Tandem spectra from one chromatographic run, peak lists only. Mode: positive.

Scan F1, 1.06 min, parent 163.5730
ms2:
- [161.069, 100]
- [152.100, 22]
- [152.064, 53]
- [150.857, 13]
- [150.065, 62]
- [147.063, 25]
- [147.032, 25]
- [141.053, 45]
- [141.022, 24]
- [140.928, 10]
- [123.047, 21]
- [114.109, 10]
- [114.049, 21]
- [105.034, 27]

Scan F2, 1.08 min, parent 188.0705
ms2:
- [188.067, 100]
- [179.057, 21]
- [171.114, 18]
- [171.095, 27]
- [165.001, 20]
- [164.137, 24]
- [159.055, 32]
- [146.058, 22]
- [142.120, 24]
- [141.067, 17]
- [140.999, 29]
- [128.036, 23]
- [126.093, 54]
- [119.973, 28]
- [118.067, 32]
- [115.053, 22]
- [115.007, 24]
- [105.040, 18]

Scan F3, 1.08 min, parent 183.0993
ms2:
- [183.099, 37]
- [177.976, 24]
- [170.115, 34]
- [167.104, 22]
- [165.087, 31]
- [162.003, 27]
- [161.070, 96]
- [159.971, 60]
- [152.062, 53]
- [144.004, 26]
- [141.956, 100]
- [141.056, 33]
- [131.975, 26]
- [125.069, 24]
- [123.087, 23]
- [101.049, 25]
- [97.967, 84]
- [89.935, 25]

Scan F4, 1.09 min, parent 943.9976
ms2:
- [943.986, 100]
- [842.149, 23]
- [724.633, 26]
- [724.141, 25]
- [687.075, 23]
- [636.052, 23]
- [628.743, 28]
- [598.034, 30]
- [562.181, 23]
- [560.589, 21]
- [519.098, 21]
- [452.520, 29]
- [451.497, 28]
- [435.224, 27]
- [408.042, 22]
- [361.036, 28]
- [336.096, 28]
- [228.116, 30]

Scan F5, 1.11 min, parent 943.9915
ms2:
- [943.991, 100]
- [797.154, 36]
- [771.484, 39]
- [690.608, 31]
- [685.212, 32]
- [650.015, 35]
- [605.016, 30]
- [559.475, 33]
- [553.029, 29]
- [472.074, 34]
- [434.122, 50]
- [407.088, 34]
- [405.117, 34]
- [317.133, 33]
- [287.022, 34]
- [264.962, 33]
- [228.122, 34]
- [206.134, 39]

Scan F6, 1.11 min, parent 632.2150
ms2:
- [588.086, 50]
- [583.061, 100]
- [497.120, 37]
- [468.130, 41]
- [449.222, 63]
- [446.070, 51]
- [428.067, 38]
- [407.653, 60]
- [390.130, 34]
- [379.112, 34]
- [357.232, 38]
- [331.010, 42]
- [329.959, 36]
- [319.201, 37]
- [244.101, 41]
- [232.936, 45]
- [232.093, 40]
- [205.048, 47]

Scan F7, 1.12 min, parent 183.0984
ms2:
- [183.097, 43]
- [177.975, 19]
- [161.071, 18]
- [160.967, 21]
- [159.970, 59]
- [155.074, 17]
- [152.157, 16]
- [143.065, 18]
- [141.956, 100]
- [133.060, 19]
- [125.093, 17]
- [118.950, 16]
- [115.979, 17]
- [114.970, 16]
- [113.963, 28]
- [99.033, 19]
- [97.971, 36]
- [81.069, 16]

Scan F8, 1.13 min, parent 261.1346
ms2:
- [259.120, 91]
- [243.037, 91]
- [242.130, 74]
- [237.059, 78]
- [209.075, 71]
- [201.130, 91]
- [200.203, 87]
- [199.058, 72]
- [198.105, 74]
- [194.033, 83]
- [175.065, 100]
- [164.063, 75]
- [151.029, 90]
- [150.104, 84]
- [134.110, 81]
- [132.099, 83]
- [83.088, 88]
- [82.063, 90]

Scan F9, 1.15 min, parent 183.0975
ms2:
- [183.099, 100]
- [180.023, 12]
- [162.004, 15]
- [161.980, 11]
- [160.972, 23]
- [160.089, 12]
- [159.969, 29]
- [154.085, 13]
- [152.068, 15]
- [143.998, 11]
- [141.959, 23]
- [131.079, 12]
- [126.968, 11]
- [113.964, 16]
- [98.967, 12]
- [97.967, 16]
- [93.108, 14]
- [84.958, 12]

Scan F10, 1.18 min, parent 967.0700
ms2:
- [923.024, 23]
- [922.990, 49]
- [922.009, 100]
- [790.062, 21]
- [790.006, 42]
- [783.015, 23]
- [765.927, 22]
- [728.962, 23]
- [695.531, 20]
- [636.964, 19]
- [565.965, 20]
- [564.748, 21]
- [351.040, 23]
- [338.992, 23]
- [318.934, 24]
- [251.911, 23]
- [250.931, 19]
- [249.921, 21]

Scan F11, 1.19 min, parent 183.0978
ms2:
- [183.096, 100]
- [177.973, 17]
- [167.112, 22]
- [163.968, 17]
- [161.067, 25]
- [159.969, 40]
- [147.041, 32]
- [146.938, 21]
- [142.958, 16]
- [141.956, 69]
- [139.185, 17]
- [125.053, 16]
- [115.983, 17]
- [113.961, 32]
- [113.056, 17]
- [109.067, 15]
- [97.971, 32]
- [97.879, 17]

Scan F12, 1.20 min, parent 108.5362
ms2:
- [99.535, 36]
- [98.582, 6]
- [98.511, 100]
- [97.818, 28]
- [97.514, 27]

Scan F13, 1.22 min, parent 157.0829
ms2:
- [157.082, 100]
- [152.024, 33]
- [143.951, 14]
- [143.074, 36]
- [140.954, 24]
- [115.976, 19]
- [114.087, 22]
- [106.988, 33]
- [98.095, 31]
- [97.063, 20]

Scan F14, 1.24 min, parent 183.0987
ms2:
- [183.097, 94]
- [173.949, 14]
- [167.068, 13]
- [165.055, 23]
- [161.971, 21]
- [159.967, 100]
- [156.148, 14]
- [155.071, 15]
- [147.085, 13]
- [143.997, 40]
- [141.958, 40]
- [131.978, 12]
- [125.988, 13]
- [114.962, 15]
- [113.962, 31]
- [97.970, 26]
- [96.865, 14]
- [84.961, 14]

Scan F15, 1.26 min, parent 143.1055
ms2:
- [126.006, 58]
- [125.983, 75]
- [125.093, 100]
- [124.128, 50]
- [113.960, 49]
- [108.090, 27]
- [107.085, 67]
- [97.098, 65]
- [84.979, 76]
- [84.962, 72]
- [83.089, 67]
- [75.018, 48]

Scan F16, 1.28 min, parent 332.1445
ms2:
- [317.211, 41]
- [313.212, 32]
- [313.159, 53]
- [291.080, 44]
- [288.924, 33]
- [287.080, 32]
- [281.108, 42]
- [272.020, 39]
- [261.039, 26]
- [221.071, 44]
- [218.107, 37]
- [198.071, 25]
- [183.018, 38]
- [151.199, 47]
- [149.058, 100]
- [133.078, 31]
- [127.006, 32]
- [105.077, 38]

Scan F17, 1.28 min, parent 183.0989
ms2:
- [183.097, 92]
- [173.085, 32]
- [164.053, 42]
- [159.969, 100]
- [148.986, 34]
- [142.953, 34]
- [142.056, 30]
- [141.980, 34]
- [141.956, 68]
- [131.973, 41]
- [125.151, 35]
- [125.059, 39]
- [114.985, 43]
- [113.965, 34]
- [110.973, 42]
- [109.063, 30]
- [98.968, 37]
- [97.969, 32]

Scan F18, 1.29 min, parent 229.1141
ms2:
- [229.115, 100]
- [209.985, 47]
- [192.099, 55]
- [188.125, 80]
- [186.124, 62]
- [184.111, 61]
- [183.139, 52]
- [183.116, 62]
- [167.043, 71]
- [165.160, 55]
- [162.068, 77]
- [159.974, 59]
- [141.964, 45]
- [118.976, 59]
- [118.084, 75]
- [114.098, 63]
- [108.044, 72]
- [84.053, 75]

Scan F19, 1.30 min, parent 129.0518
ms2:
- [126.044, 15]
- [118.038, 100]
- [117.006, 19]
- [111.040, 39]
- [105.028, 71]
- [83.098, 44]

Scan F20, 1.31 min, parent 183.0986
ms2:
- [183.097, 100]
- [177.975, 9]
- [166.055, 10]
- [162.042, 13]
- [161.967, 10]
- [159.970, 64]
- [152.047, 13]
- [143.954, 9]
- [141.957, 47]
- [141.895, 12]
- [131.971, 16]
- [125.050, 13]
- [123.118, 10]
- [120.084, 13]
- [119.099, 15]
- [114.962, 10]
- [113.965, 19]
- [97.969, 46]

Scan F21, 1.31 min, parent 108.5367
ms2:
- [106.578, 11]
- [106.525, 24]
- [99.261, 10]
- [98.513, 100]
- [97.508, 22]
- [97.022, 26]

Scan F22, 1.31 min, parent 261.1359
ms2:
- [259.122, 59]
- [243.233, 71]
- [237.056, 76]
- [234.063, 92]
- [232.997, 59]
- [221.030, 71]
- [216.081, 64]
- [205.042, 61]
- [198.108, 59]
- [183.233, 57]
- [164.971, 75]
- [159.123, 64]
- [145.086, 75]
- [133.104, 64]
- [132.103, 75]
- [123.083, 71]
- [98.066, 69]
- [86.101, 100]

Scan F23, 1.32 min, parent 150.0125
ms2:
- [150.011, 100]
- [139.054, 71]
- [132.101, 73]
- [132.071, 57]
- [132.049, 56]
- [132.001, 33]
- [130.995, 76]
- [121.066, 33]
- [116.955, 57]
- [112.037, 60]
- [89.058, 59]

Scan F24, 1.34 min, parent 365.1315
ms2:
- [363.142, 41]
- [339.216, 39]
- [307.159, 37]
- [306.122, 46]
- [305.146, 42]
- [303.149, 47]
- [265.043, 34]
- [264.096, 57]
- [251.115, 37]
- [206.131, 36]
- [206.103, 100]
- [199.058, 37]
- [188.117, 43]
- [188.066, 34]
- [181.050, 45]
- [161.105, 50]
- [115.109, 41]
- [101.063, 43]

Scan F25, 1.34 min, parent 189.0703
ms2:
- [189.067, 32]
- [185.030, 40]
- [183.963, 28]
- [179.078, 34]
- [175.063, 45]
- [172.166, 28]
- [170.058, 39]
- [166.907, 29]
- [159.962, 26]
- [146.059, 100]
- [145.930, 25]
- [144.068, 55]
- [143.996, 27]
- [143.091, 28]
- [141.082, 34]
- [128.030, 32]
- [120.086, 30]
- [96.994, 34]

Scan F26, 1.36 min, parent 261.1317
ms2:
- [261.132, 100]
- [253.128, 26]
- [250.139, 37]
- [243.977, 23]
- [243.242, 23]
- [238.055, 24]
- [216.168, 27]
- [207.048, 27]
- [201.096, 31]
- [192.993, 29]
- [180.029, 28]
- [169.024, 25]
- [160.981, 23]
- [151.073, 21]
- [143.107, 28]
- [132.099, 32]
- [87.987, 40]
- [86.099, 30]

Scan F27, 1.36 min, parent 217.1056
ms2:
- [217.103, 100]
- [211.029, 67]
- [201.139, 66]
- [198.058, 63]
- [183.102, 65]
- [180.069, 34]
- [174.979, 26]
- [157.083, 49]
- [157.026, 48]
- [155.129, 23]
- [155.111, 36]
- [144.083, 51]
- [115.045, 59]
- [114.981, 58]
- [99.041, 61]

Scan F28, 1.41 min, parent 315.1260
ms2:
- [296.166, 15]
- [296.047, 23]
- [283.078, 17]
- [276.062, 20]
- [272.267, 24]
- [259.916, 20]
- [244.027, 14]
- [229.111, 17]
- [213.125, 29]
- [201.051, 17]
- [189.010, 22]
- [166.070, 25]
- [157.078, 41]
- [151.060, 17]
- [149.059, 100]
- [143.105, 22]
- [105.038, 20]
- [95.044, 14]

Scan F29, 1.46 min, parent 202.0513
ms2:
- [193.071, 65]
- [188.071, 41]
- [183.107, 55]
- [177.979, 33]
- [162.010, 100]
- [160.994, 45]
- [159.974, 36]
- [146.057, 44]
- [144.120, 62]
- [142.082, 49]
- [139.075, 28]
- [133.099, 44]
- [131.973, 49]
- [117.123, 43]
- [115.979, 34]
- [113.962, 42]
- [101.059, 45]
- [84.963, 51]

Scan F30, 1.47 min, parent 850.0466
ms2:
- [850.059, 67]
- [809.962, 20]
- [809.017, 36]
- [808.982, 21]
- [808.008, 100]
- [696.078, 18]
- [677.010, 19]
- [676.947, 18]
- [565.950, 20]
- [563.984, 19]
- [506.261, 17]
- [451.955, 17]
- [392.005, 19]
- [340.935, 17]
- [339.933, 22]
- [323.026, 22]
- [319.929, 18]
- [252.067, 22]

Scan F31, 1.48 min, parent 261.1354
ms2:
- [261.132, 100]
- [245.062, 29]
- [244.114, 31]
- [239.130, 26]
- [239.047, 22]
- [237.075, 39]
- [234.833, 29]
- [233.036, 22]
- [216.095, 28]
- [202.053, 32]
- [201.110, 29]
- [199.131, 28]
- [183.013, 31]
- [181.055, 24]
- [149.010, 26]
- [143.109, 47]
- [132.106, 37]
- [88.058, 31]

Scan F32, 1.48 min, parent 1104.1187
ms2:
- [944.033, 24]
- [943.984, 25]
- [922.043, 20]
- [822.508, 21]
- [807.842, 18]
- [749.981, 20]
- [621.522, 19]
- [618.864, 19]
- [617.989, 17]
- [572.951, 21]
- [562.059, 20]
- [561.287, 21]
- [502.025, 20]
- [404.165, 22]
- [184.943, 18]
- [183.098, 100]
- [181.076, 17]
- [165.091, 21]

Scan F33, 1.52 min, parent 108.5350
ms2:
- [98.511, 100]
- [97.518, 51]
- [97.382, 4]

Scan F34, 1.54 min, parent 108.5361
ms2:
- [98.904, 4]
- [98.512, 100]
- [98.480, 15]
- [98.401, 6]
- [97.517, 27]
- [89.507, 20]
- [86.999, 22]

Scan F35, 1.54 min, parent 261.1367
ms2:
- [245.078, 60]
- [240.034, 62]
- [239.121, 56]
- [218.069, 15]
- [217.020, 45]
- [216.019, 67]
- [203.035, 56]
- [198.112, 59]
- [190.006, 42]
- [178.058, 45]
- [174.994, 48]
- [132.124, 55]
- [132.100, 100]
- [126.961, 30]
- [126.051, 56]
- [74.993, 61]

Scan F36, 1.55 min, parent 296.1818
ms2:
- [281.172, 48]
- [279.102, 38]
- [279.059, 42]
- [275.003, 45]
- [257.250, 57]
- [239.090, 40]
- [236.041, 37]
- [218.057, 37]
- [212.075, 42]
- [195.106, 51]
- [186.086, 38]
- [183.101, 100]
- [183.042, 57]
- [179.014, 46]
- [141.077, 51]
- [126.102, 39]
- [114.096, 54]
- [93.068, 58]

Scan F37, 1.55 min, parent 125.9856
ms2:
- [107.082, 75]
- [101.037, 100]
- [97.985, 84]
- [84.959, 90]
- [83.044, 78]

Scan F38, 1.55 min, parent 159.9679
ms2:
- [159.970, 46]
- [158.054, 47]
- [155.015, 39]
- [151.055, 43]
- [142.089, 41]
- [141.961, 100]
- [141.086, 47]
- [138.045, 44]
- [131.989, 32]
- [117.037, 53]
- [115.983, 43]
- [113.964, 62]
- [109.036, 56]
- [106.944, 34]
- [102.095, 39]
- [99.043, 32]
- [97.962, 35]
- [87.053, 50]

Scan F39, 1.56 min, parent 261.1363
ms2:
- [253.818, 49]
- [243.111, 60]
- [238.150, 42]
- [234.048, 53]
- [225.142, 52]
- [219.059, 40]
- [217.066, 43]
- [217.040, 47]
- [216.098, 37]
- [203.046, 42]
- [198.112, 47]
- [183.101, 58]
- [159.961, 46]
- [143.107, 43]
- [141.091, 40]
- [132.098, 100]
- [113.024, 42]
- [86.108, 44]

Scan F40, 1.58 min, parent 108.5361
ms2:
- [106.943, 13]
- [99.015, 100]
- [98.015, 77]
- [87.005, 22]

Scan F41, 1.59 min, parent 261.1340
ms2:
- [261.135, 100]
- [259.106, 24]
- [250.022, 25]
- [245.073, 23]
- [228.266, 23]
- [207.142, 28]
- [201.172, 43]
- [183.115, 31]
- [153.092, 25]
- [133.106, 24]
- [131.009, 33]
- [129.046, 27]
- [126.983, 25]
- [125.093, 23]
- [114.064, 28]
- [113.058, 32]
- [87.109, 43]
- [86.099, 28]

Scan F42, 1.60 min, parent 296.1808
ms2:
- [294.230, 33]
- [282.326, 33]
- [280.189, 50]
- [275.091, 39]
- [272.992, 34]
- [272.821, 56]
- [265.150, 31]
- [258.939, 52]
- [257.170, 55]
- [237.191, 41]
- [231.092, 52]
- [230.087, 60]
- [221.085, 46]
- [219.098, 45]
- [183.102, 100]
- [180.058, 48]
- [149.131, 33]
- [87.048, 60]

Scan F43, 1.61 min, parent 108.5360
ms2:
- [98.511, 100]
- [98.015, 6]
- [97.515, 39]
- [97.182, 6]
- [89.963, 25]
- [87.007, 19]

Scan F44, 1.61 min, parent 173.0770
ms2:
- [173.077, 90]
- [168.018, 65]
- [162.045, 51]
- [157.076, 33]
- [157.018, 47]
- [155.096, 57]
- [155.079, 59]
- [150.009, 100]
- [149.034, 16]
- [131.995, 45]
- [131.973, 41]
- [115.113, 28]
- [115.094, 47]
- [115.015, 34]
- [114.089, 48]
- [112.965, 38]
- [95.085, 49]
- [90.976, 57]

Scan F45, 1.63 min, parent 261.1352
ms2:
- [261.131, 100]
- [249.250, 27]
- [246.118, 27]
- [245.124, 25]
- [243.036, 26]
- [233.070, 33]
- [225.106, 23]
- [214.931, 24]
- [202.126, 26]
- [183.107, 26]
- [146.084, 26]
- [144.940, 26]
- [143.996, 22]
- [143.105, 23]
- [132.104, 32]
- [130.055, 30]
- [128.998, 22]
- [81.071, 23]

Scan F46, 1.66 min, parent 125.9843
ms2:
- [124.002, 85]
- [107.083, 23]
- [84.960, 100]

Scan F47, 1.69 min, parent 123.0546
ms2:
- [123.053, 100]
- [111.037, 92]
- [106.995, 21]
- [105.038, 51]
- [102.035, 49]
- [100.090, 44]
- [97.027, 54]
- [95.009, 30]
- [91.027, 79]
- [88.022, 46]
- [82.023, 44]
- [79.881, 16]
- [79.021, 75]
- [79.004, 53]
- [78.032, 47]

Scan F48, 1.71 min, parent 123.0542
ms2:
- [123.054, 100]
- [89.058, 21]
- [79.034, 16]
- [79.022, 19]

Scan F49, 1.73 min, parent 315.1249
ms2:
- [298.171, 37]
- [297.245, 40]
- [297.149, 49]
- [286.924, 37]
- [281.104, 42]
- [255.083, 36]
- [167.071, 37]
- [165.080, 36]
- [156.086, 38]
- [155.109, 42]
- [152.042, 45]
- [150.060, 67]
- [149.055, 100]
- [143.081, 46]
- [140.070, 38]
- [127.053, 38]
- [125.093, 32]
- [114.085, 41]

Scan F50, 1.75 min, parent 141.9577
ms2:
- [125.097, 84]
- [125.060, 70]
- [125.018, 56]
- [106.006, 89]
- [97.970, 59]
- [97.061, 89]
- [84.964, 62]
- [84.018, 100]

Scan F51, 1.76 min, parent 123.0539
ms2:
- [123.054, 100]
- [113.028, 18]
- [111.042, 34]
- [102.032, 26]
- [100.033, 6]
- [99.897, 11]
- [91.028, 57]
- [88.020, 50]
- [82.018, 32]
- [79.016, 37]

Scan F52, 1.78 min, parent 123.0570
ms2:
- [123.056, 100]
- [117.965, 26]

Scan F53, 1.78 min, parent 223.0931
ms2:
- [219.242, 30]
- [207.117, 67]
- [198.957, 57]
- [198.016, 77]
- [189.124, 48]
- [182.988, 58]
- [180.953, 75]
- [179.118, 100]
- [163.107, 38]
- [163.066, 78]
- [159.966, 64]
- [141.957, 65]
- [131.002, 74]
- [128.043, 68]
- [125.062, 78]

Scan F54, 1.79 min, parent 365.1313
ms2:
- [365.135, 100]
- [362.924, 56]
- [349.133, 16]
- [347.282, 22]
- [343.175, 37]
- [321.759, 27]
- [321.118, 41]
- [314.096, 25]
- [306.052, 45]
- [303.128, 46]
- [299.068, 32]
- [298.181, 45]
- [291.098, 49]
- [246.927, 40]
- [234.088, 20]
- [220.096, 65]
- [145.021, 34]
- [125.908, 35]

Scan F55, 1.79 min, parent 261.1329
ms2:
- [261.131, 100]
- [253.970, 9]
- [244.110, 7]
- [211.003, 7]
- [202.114, 10]
- [201.121, 7]
- [195.998, 6]
- [189.094, 7]
- [169.117, 8]
- [153.137, 9]
- [151.116, 7]
- [143.994, 7]
- [143.055, 7]
- [140.108, 7]
- [132.102, 7]
- [130.048, 9]
- [114.060, 8]
- [85.069, 10]

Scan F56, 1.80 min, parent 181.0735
ms2:
- [181.074, 100]
- [159.965, 21]
- [155.099, 11]
- [151.041, 12]
- [143.039, 16]
- [141.955, 18]
- [139.051, 11]
- [135.058, 11]
- [135.039, 13]
- [127.071, 11]
- [124.052, 19]
- [117.946, 12]
- [106.036, 19]
- [105.040, 12]
- [97.973, 22]
- [97.063, 11]
- [95.975, 12]
- [84.063, 11]

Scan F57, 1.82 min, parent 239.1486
ms2:
- [239.150, 63]
- [234.976, 47]
- [217.078, 30]
- [208.217, 48]
- [195.148, 29]
- [195.120, 31]
- [195.048, 56]
- [181.079, 45]
- [177.118, 43]
- [175.118, 29]
- [162.830, 29]
- [133.089, 100]
- [131.054, 51]
- [111.063, 38]
- [109.096, 60]
- [105.857, 51]
- [89.059, 48]
- [85.063, 35]

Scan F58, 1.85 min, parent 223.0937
ms2:
- [220.911, 60]
- [207.140, 52]
- [207.094, 97]
- [200.139, 69]
- [189.119, 90]
- [180.948, 60]
- [178.913, 100]
- [166.014, 98]
- [163.026, 88]
- [161.110, 43]
- [160.976, 78]
- [149.098, 76]
- [142.018, 79]
- [138.057, 38]
- [137.134, 60]
- [119.043, 79]
- [99.955, 71]
- [82.024, 83]

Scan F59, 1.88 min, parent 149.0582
ms2:
- [149.061, 71]
- [138.040, 71]
- [134.161, 69]
- [84.961, 100]

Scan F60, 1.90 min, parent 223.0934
ms2:
- [223.096, 100]
- [210.097, 27]
- [206.122, 18]
- [205.136, 19]
- [205.068, 35]
- [194.105, 23]
- [186.023, 24]
- [178.127, 26]
- [177.006, 23]
- [172.119, 19]
- [163.152, 26]
- [163.000, 26]
- [153.011, 34]
- [137.989, 35]
- [136.083, 45]
- [119.047, 29]

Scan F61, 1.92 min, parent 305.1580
ms2:
- [305.156, 100]
- [275.108, 22]
- [263.111, 18]
- [258.108, 18]
- [254.033, 24]
- [245.127, 17]
- [232.069, 21]
- [230.069, 24]
- [218.060, 20]
- [199.105, 20]
- [180.819, 22]
- [173.150, 17]
- [160.042, 19]
- [139.049, 23]
- [137.057, 15]
- [104.075, 24]
- [102.061, 20]
- [75.939, 25]

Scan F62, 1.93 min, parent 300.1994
ms2:
- [283.181, 100]
- [267.112, 44]
- [260.072, 44]
- [239.240, 78]
- [235.022, 41]
- [215.032, 41]
- [213.037, 49]
- [211.060, 38]
- [183.147, 48]
- [156.095, 46]
- [153.124, 48]
- [144.096, 46]
- [134.082, 41]
- [133.080, 50]
- [118.062, 41]
- [113.056, 38]
- [98.977, 56]
- [94.043, 46]

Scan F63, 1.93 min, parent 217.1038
ms2:
- [217.102, 100]
- [198.150, 30]
- [194.038, 42]
- [193.000, 32]
- [190.960, 42]
- [183.102, 38]
- [181.119, 30]
- [181.087, 36]
- [175.078, 39]
- [158.026, 46]
- [155.113, 35]
- [153.092, 29]
- [144.081, 65]
- [139.068, 39]
- [125.095, 40]
- [114.070, 39]
- [98.972, 33]
- [97.031, 39]

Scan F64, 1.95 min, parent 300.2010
ms2:
- [297.032, 40]
- [284.185, 41]
- [283.174, 100]
- [281.251, 41]
- [274.060, 40]
- [259.048, 35]
- [259.019, 41]
- [239.050, 35]
- [225.147, 37]
- [224.039, 43]
- [200.085, 54]
- [191.098, 41]
- [179.113, 36]
- [179.049, 48]
- [153.090, 35]
- [145.045, 45]
- [133.080, 46]
- [99.053, 37]

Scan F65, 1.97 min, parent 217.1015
ms2:
- [217.104, 46]
- [200.133, 32]
- [199.105, 29]
- [193.117, 44]
- [186.020, 30]
- [184.095, 46]
- [183.136, 34]
- [183.103, 29]
- [182.096, 29]
- [179.006, 39]
- [159.030, 35]
- [155.922, 45]
- [154.098, 35]
- [144.081, 100]
- [135.115, 37]
- [133.044, 32]
- [100.991, 35]
- [100.046, 33]

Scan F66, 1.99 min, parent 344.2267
ms2:
- [328.216, 42]
- [328.188, 29]
- [327.248, 35]
- [327.204, 71]
- [304.059, 38]
- [292.204, 37]
- [265.104, 43]
- [251.158, 38]
- [225.046, 31]
- [224.974, 31]
- [195.086, 44]
- [185.084, 100]
- [175.110, 38]
- [163.073, 69]
- [133.088, 81]
- [130.091, 30]
- [112.992, 37]
- [102.093, 31]

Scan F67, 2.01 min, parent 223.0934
ms2:
- [211.997, 68]
- [206.048, 70]
- [205.062, 81]
- [199.066, 65]
- [178.114, 65]
- [177.065, 100]
- [172.056, 78]
- [166.070, 68]
- [165.062, 58]
- [164.078, 62]
- [163.056, 86]
- [162.088, 65]
- [149.073, 62]
- [147.104, 67]
- [141.961, 68]
- [135.072, 73]
- [120.038, 73]
- [89.058, 70]

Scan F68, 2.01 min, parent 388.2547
ms2:
- [373.178, 54]
- [372.303, 44]
- [372.234, 48]
- [371.228, 100]
- [353.140, 40]
- [347.200, 40]
- [345.110, 40]
- [343.130, 51]
- [339.058, 58]
- [317.126, 40]
- [311.178, 49]
- [293.058, 60]
- [249.124, 42]
- [181.129, 49]
- [173.085, 46]
- [149.022, 93]
- [133.091, 46]
- [131.079, 45]

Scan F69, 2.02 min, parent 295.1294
ms2:
- [295.133, 63]
- [280.046, 36]
- [278.100, 48]
- [265.117, 36]
- [252.970, 40]
- [252.938, 45]
- [252.082, 48]
- [237.062, 53]
- [220.090, 49]
- [211.147, 51]
- [207.057, 40]
- [188.087, 41]
- [186.010, 46]
- [166.085, 100]
- [160.127, 40]
- [149.136, 50]
- [120.080, 50]
- [86.095, 44]

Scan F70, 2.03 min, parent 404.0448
ms2:
- [404.042, 100]
- [402.105, 18]
- [378.148, 15]
- [309.095, 19]
- [304.972, 55]
- [294.959, 17]
- [289.082, 16]
- [286.742, 14]
- [242.999, 14]
- [238.100, 16]
- [217.069, 20]
- [200.096, 19]
- [178.076, 15]
- [177.061, 16]
- [166.177, 15]
- [161.069, 17]
- [155.098, 15]
- [120.084, 17]

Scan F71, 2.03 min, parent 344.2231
ms2:
- [327.199, 100]
- [327.011, 36]
- [324.116, 49]
- [307.096, 42]
- [302.044, 72]
- [281.148, 41]
- [242.102, 36]
- [231.125, 57]
- [215.035, 47]
- [199.998, 38]
- [185.079, 46]
- [177.109, 72]
- [164.083, 41]
- [163.076, 39]
- [155.054, 47]
- [140.075, 54]
- [131.075, 44]
- [89.064, 40]

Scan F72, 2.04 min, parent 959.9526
ms2:
- [940.924, 41]
- [902.023, 63]
- [763.282, 38]
- [742.485, 42]
- [717.058, 43]
- [713.921, 45]
- [712.928, 50]
- [673.119, 40]
- [632.116, 100]
- [630.523, 54]
- [581.925, 41]
- [545.960, 49]
- [523.199, 43]
- [515.972, 40]
- [442.841, 52]
- [438.023, 45]
- [236.099, 44]
- [222.948, 43]

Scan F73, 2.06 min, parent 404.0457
ms2:
- [404.044, 88]
- [402.248, 22]
- [389.144, 17]
- [347.170, 19]
- [305.993, 18]
- [305.964, 21]
- [304.976, 100]
- [300.031, 26]
- [291.070, 18]
- [289.103, 17]
- [242.182, 23]
- [229.069, 26]
- [218.266, 17]
- [205.082, 24]
- [182.937, 17]
- [177.062, 30]
- [123.056, 40]
- [114.098, 26]

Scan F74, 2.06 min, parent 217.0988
ms2:
- [217.100, 100]
- [204.047, 42]
- [199.095, 43]
- [198.046, 37]
- [183.102, 85]
- [176.077, 43]
- [174.112, 46]
- [171.103, 27]
- [160.072, 50]
- [159.070, 34]
- [150.138, 43]
- [149.025, 56]
- [144.101, 50]
- [144.079, 95]
- [124.993, 49]
- [105.034, 60]
- [99.044, 50]
- [75.013, 41]

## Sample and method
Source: Homo sapiens
MS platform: maXis
Study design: Forensic study of skin chemistry from swabs of volunteers' hands (fingers and palm) and of their personal objects such as phones, keys and wallets. Samples come from many healthy volunteers, analysed by LC-MS/MS.
Sample: method: C18 reverse phase, ESI positive, maXis Impact HD; clinical group: healthy; material: skin swab, palm; extract: ethanol-water (1:1)
Data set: Forensic study, swabs of hands and objects, 80 volunteers.
